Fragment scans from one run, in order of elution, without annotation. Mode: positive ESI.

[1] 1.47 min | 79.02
61.0108;21%
62.0186;4%
63.9978;60%
79.0211;100%

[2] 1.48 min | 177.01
96.9609;18%
113.9635;6%
114.9714;5%
117.9346;7%
128.9506;16%
131.0014;18%
135.9453;6%
149.0231;100%
150.0265;5%
158.9612;4%

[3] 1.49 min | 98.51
56.9650;100%
57.0336;5%
60.0443;4%
61.0075;27%
69.0333;5%
70.0125;32%
71.0490;27%
71.0603;12%
72.9370;28%
77.9986;13%
79.0175;11%
79.0541;22%
81.0697;60%
82.0285;10%
87.0039;10%
88.0039;11%
90.9476;10%

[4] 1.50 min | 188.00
72.9369;14%
96.9607;10%
100.9566;11%
101.9647;24%
102.0367;12%
112.0278;10%
113.9636;75%
116.9633;34%
119.9751;13%
128.9509;11%
128.9630;12%
141.9588;10%
145.9298;22%
146.9739;66%
163.9396;18%
164.9843;100%
173.0830;19%
188.0007;12%

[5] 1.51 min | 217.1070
55.0542;6%
69.0699;10%
83.0490;22%
85.0644;5%
89.0594;6%
101.0596;11%
111.0439;50%
111.1166;7%
131.0013;30%
149.0117;4%
155.0700;100%
156.0734;6%
173.0806;80%
176.9720;7%
177.0066;13%
199.0968;7%
217.1065;58%

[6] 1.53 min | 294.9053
67.9274;4%
115.0388;24%
129.0179;18%
157.0494;100%
158.0528;6%
205.9874;4%
294.9075;5%

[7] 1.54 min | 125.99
67.0540;18%
67.9347;29%
69.0335;46%
72.9369;17%
78.9968;11%
79.0541;35%
80.9925;22%
81.0333;28%
81.0698;81%
83.0489;18%
84.9375;18%
84.9597;100%
85.9453;21%
89.9398;63%
98.9610;10%
109.0285;20%
109.0646;24%
109.1013;32%

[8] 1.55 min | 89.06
56.9650;84%
61.0286;89%
70.0652;53%
72.0444;100%
72.0805;29%
89.0595;10%

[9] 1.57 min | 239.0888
59.0492;32%
91.0543;7%
105.0335;100%
115.9558;19%
119.0855;5%
123.9150;5%
133.9655;8%
145.9664;7%
146.9737;20%
147.9810;8%
162.9686;6%
163.0752;86%
164.9850;36%
175.9768;9%
177.9917;50%
178.9953;5%
191.0003;5%
239.0895;26%

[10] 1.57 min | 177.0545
55.9347;8%
96.9608;25%
107.9502;4%
113.9635;11%
114.9715;9%
117.9346;11%
128.9505;26%
131.0015;10%
131.9739;4%
135.9451;8%
149.0231;100%
150.0266;8%

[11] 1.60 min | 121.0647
56.9649;13%
60.9865;5%
62.9291;7%
67.9348;4%
75.0096;6%
78.9969;6%
79.0542;6%
84.9596;100%
85.9453;8%
88.0041;4%
91.0542;7%
93.0699;12%
103.9555;15%
104.0084;24%
115.9638;6%
117.9594;4%
121.0649;16%

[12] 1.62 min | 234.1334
83.0489;9%
99.9607;5%
100.1119;4%
101.0598;4%
111.0441;31%
115.9554;4%
146.9735;9%
148.9891;4%
155.0703;39%
164.9847;11%
173.0806;54%
189.0206;20%
192.9797;4%
199.0969;11%
207.0315;8%
217.1070;100%
218.1105;9%

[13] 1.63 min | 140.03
56.9651;7%
67.0540;5%
67.9347;5%
81.0698;10%
83.0488;5%
84.9594;4%
93.0695;5%
94.0284;5%
95.0854;20%
98.9612;28%
108.9615;9%
112.0391;100%
113.0426;5%
116.9719;8%
122.0235;52%
126.9728;8%

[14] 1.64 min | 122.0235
56.9651;43%
61.0075;68%
67.0542;15%
70.0126;100%
77.0202;5%
77.0384;5%
79.0178;37%
79.0542;38%
81.0699;26%
84.9597;25%
85.9452;6%
94.0649;4%
95.0492;50%
95.0852;8%
103.9556;13%
104.0086;24%
105.0334;8%
105.0694;5%

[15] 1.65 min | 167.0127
59.0492;5%
73.0647;13%
84.9595;100%
89.0596;16%
105.0333;5%
105.9626;15%
107.0854;5%
108.9612;4%
111.0202;7%
121.1011;5%
125.9860;5%
126.9718;7%
142.9663;5%
149.0234;12%
149.0440;9%
151.0971;9%

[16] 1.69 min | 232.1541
72.9369;6%
85.0281;100%
97.0649;5%
115.9553;22%
144.9579;11%
145.9663;6%
170.1861;4%
172.9768;23%
190.9872;11%
194.9409;5%
195.9122;7%
213.1478;5%
215.0900;8%
232.1550;28%

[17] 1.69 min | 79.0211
56.9650;14%
61.0107;21%
63.9978;65%
79.0210;100%

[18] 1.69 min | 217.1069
55.0542;5%
69.0698;13%
83.0490;25%
84.9593;5%
89.0598;7%
101.0596;10%
111.0439;49%
111.1165;6%
147.9901;9%
155.0700;100%
156.0730;6%
158.0121;8%
173.0806;78%
174.0838;6%
199.0956;7%
217.1063;53%

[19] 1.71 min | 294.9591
115.0387;23%
124.9908;9%
129.0181;21%
133.0493;6%
157.0493;100%
158.0531;6%

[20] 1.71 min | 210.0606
68.9972;5%
111.0076;41%
129.0181;100%
139.0025;60%
147.0286;13%
157.0131;19%
175.0234;5%

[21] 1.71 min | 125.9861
56.9648;19%
60.9864;7%
67.0540;21%
67.9347;32%
69.0334;11%
72.9368;7%
79.0539;24%
80.9925;25%
81.0697;89%
83.0487;18%
84.9373;11%
84.9595;100%
85.0646;8%
85.9453;21%
89.9398;38%
99.0029;11%
109.0648;21%
109.1010;33%

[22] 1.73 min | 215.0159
77.0385;6%
80.0261;3%
92.1282;3%
95.0856;7%
101.0599;5%
109.1010;7%
111.0077;4%
127.1115;5%
128.9983;3%
129.9949;63%
140.9999;4%
145.9900;36%
154.9664;7%
173.9848;26%
188.1004;3%
191.9906;3%
210.8909;3%
215.0158;100%

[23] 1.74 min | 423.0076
84.9594;12%
98.9752;46%
105.0425;8%
124.9910;100%
140.9860;7%
143.0017;33%
167.8394;9%
168.9810;48%
186.9911;74%
205.0017;43%
223.0110;7%
230.9807;29%
248.9917;9%
347.6582;8%

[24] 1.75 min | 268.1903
61.0455;5%
98.9838;21%
113.9633;9%
124.9286;7%
136.0618;6%
161.0959;7%
163.0762;7%
177.0910;68%
195.1012;100%
196.1046;6%

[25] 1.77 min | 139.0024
56.9650;7%
68.9971;82%
83.0490;6%
93.0698;5%
94.0286;6%
98.9611;10%
111.0075;31%
112.0391;100%
122.0235;57%

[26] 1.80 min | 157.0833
56.9651;8%
68.9971;68%
69.0698;7%
74.9373;4%
97.0647;5%
101.9966;4%
106.9918;5%
111.0076;67%
111.0802;5%
111.9681;8%
115.9639;25%
121.1011;4%
139.0024;100%
139.1117;5%
140.0058;7%
157.0836;24%

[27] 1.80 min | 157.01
56.9650;9%
68.9971;74%
69.0699;8%
74.9373;5%
81.0696;4%
93.0695;4%
95.0851;4%
97.0647;6%
106.9914;4%
111.0076;75%
111.9681;9%
115.9640;18%
125.0232;5%
139.0024;100%
139.1114;5%
140.0058;5%

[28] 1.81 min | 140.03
56.9649;4%
68.9971;36%
81.0700;5%
93.0696;4%
94.0288;5%
95.0855;12%
98.9612;13%
98.9840;9%
111.0076;13%
112.0392;100%
113.0425;5%
116.9717;5%
122.0236;49%

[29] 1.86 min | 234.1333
100.1117;9%
101.0595;7%
111.0075;8%
111.0438;24%
129.0179;17%
139.0026;12%
155.0700;46%
173.0806;56%
189.0204;14%
193.9300;13%
199.0953;11%
217.1067;100%

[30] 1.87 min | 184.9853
69.0447;13%
75.0259;17%
84.9596;64%
98.9612;43%
99.9690;100%
107.0853;10%
113.9635;12%
114.9562;34%
115.9638;26%
116.9721;12%
117.9796;60%
125.9864;11%
127.9752;10%
129.9795;10%
139.9874;13%
143.0635;30%
143.9589;24%
167.0984;15%

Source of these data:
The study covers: Bacteria, Fungi
Instrument: Q Exactive Plus
Material: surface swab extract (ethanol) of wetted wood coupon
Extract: ethanol swab extract
Method: reverse phase LC-MS/MS, Q Exactive Plus
Dataset: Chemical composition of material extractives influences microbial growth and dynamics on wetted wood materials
